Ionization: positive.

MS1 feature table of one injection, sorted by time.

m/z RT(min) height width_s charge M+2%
187.932 14.47 1.1e1 9 - -
244.899 14.47 8.1e0 7 - -
171.156 14.47 8.1e0 11 - -
139.998 14.49 2.1e1 12 - -
313.928 14.49 1.1e1 13 - -
284.934 14.49 1.1e1 9 - -
141.997 14.49 1.1e1 5 - -
111.526 14.49 1.0e1 26 - -
112.525 14.49 8.1e0 12 - -
128.040 14.50 1.1e1 10 - -
135.983 14.50 1.0e1 5 - -
103.975 14.50 5.1e0 5 - -
223.076 14.50 4.1e0 10 - -
369.207 14.52 8.1e0 10 - -
109.524 14.52 3.0e0 11 - -
367.210 14.54 2.3e1 6 - -
703.567 14.54 1.3e1 9 - -
326.180 14.54 5.1e0 8 - -
368.211 14.56 1.1e1 7 - -
119.965 14.56 6.1e0 10 - -
137.975 14.57 5.1e0 8 - -
298.107 14.59 4.1e0 10 - -
113.021 14.59 4.1e0 12 - -
338.365 14.62 1.6e1 4 - -
284.925 14.62 9.6e0 8 - -
108.521 14.62 8.1e0 13 - -
584.502 14.62 7.1e0 10 - -
158.975 14.62 5.1e0 11 - -
112.969 14.62 4.1e0 11 - -
421.373 14.62 4.1e0 10 - -
716.586 14.64 1.2e1 7 - -
103.961 14.64 3.0e0 6 - -
147.942 14.66 2.0e1 27 - -
149.940 14.66 1.2e1 13 - -
526.458 14.67 2.7e1 24 - -
245.893 14.67 2.2e1 12 - -
283.282 14.67 1.3e1 11 - -
171.159 14.67 1.0e1 10 - -
109.517 14.67 4.1e0 10 - -
482.437 14.69 1.9e1 8 - -
135.978 14.69 1.2e1 13 - -
394.377 14.71 1.1e1 10 - -
851.298 14.71 5.1e0 10 - -
284.930 14.73 1.0e1 7 - -
760.612 14.73 8.1e0 11 - -
102.515 14.73 7.1e0 20 - -
443.354 14.74 9.1e0 8 - -
174.981 14.74 6.1e0 10 - -
102.100 14.76 1.0e1 9 - -
655.368 14.76 3.0e0 8 - -
145.966 14.78 2.4e1 9 - -
128.041 14.79 7.4e0 13 - -
716.249 14.79 5.1e0 8 - -
614.518 14.81 2.0e1 10 - -
658.562 14.81 1.6e1 6 - -
153.135 14.81 1.0e1 8 - -
223.073 14.81 7.1e0 11 - -
185.928 14.81 6.1e0 13 - -
170.107 14.81 6.1e0 6 - -
113.974 14.83 1.9e1 14 - -
482.429 14.83 1.7e1 11 - -
440.377 14.83 8.1e0 9 - -
454.405 14.83 8.1e0 16 - -
392.313 14.83 6.6e0 7 - -
184.939 14.83 6.1e0 6 - -
570.495 14.84 2.5e1 14 - -
391.305 14.84 2.1e1 12 - -
224.003 14.84 1.8e1 20 - -
183.972 14.84 8.1e0 10 - -
101.971 14.86 2.2e1 13 - -
108.520 14.86 8.1e0 11 - -
335.305 14.86 5.1e0 12 - -
158.970 14.88 6.1e0 9 - -
267.285 14.88 6.1e0 4 - -
746.607 14.90 1.2e1 17 - -
241.893 14.90 1.0e1 6 - -
465.407 14.90 6.1e0 9 - -
149.031 14.91 1.0e1 6 - -
352.330 14.91 8.1e0 8 - -
103.964 14.91 7.1e0 7 - -
199.191 14.91 6.1e0 13 - -
283.294 14.93 2.4e1 12 - -
527.466 14.93 1.0e1 15 - -
615.506 14.93 7.1e0 12 - -
181.937 14.93 7.1e0 4 - -
673.567 14.93 4.1e0 10 - -
658.543 14.95 2.1e1 9 - -
244.897 14.95 1.2e1 13 - -
172.991 14.95 1.0e1 6 - -
496.446 14.95 9.1e0 18 - -
106.912 14.95 8.7e0 11 - -
702.567 14.96 1.7e1 7 - -
241.902 14.98 1.4e1 6 - -
284.304 14.98 9.1e0 8 - -
147.946 15.00 1.7e1 12 - -
482.439 15.00 1.2e1 7 - -
553.466 15.00 7.1e0 9 - -
185.933 15.00 6.1e0 8 - -
174.963 15.00 4.1e0 4 - -
153.140 15.02 1.5e1 12 - -
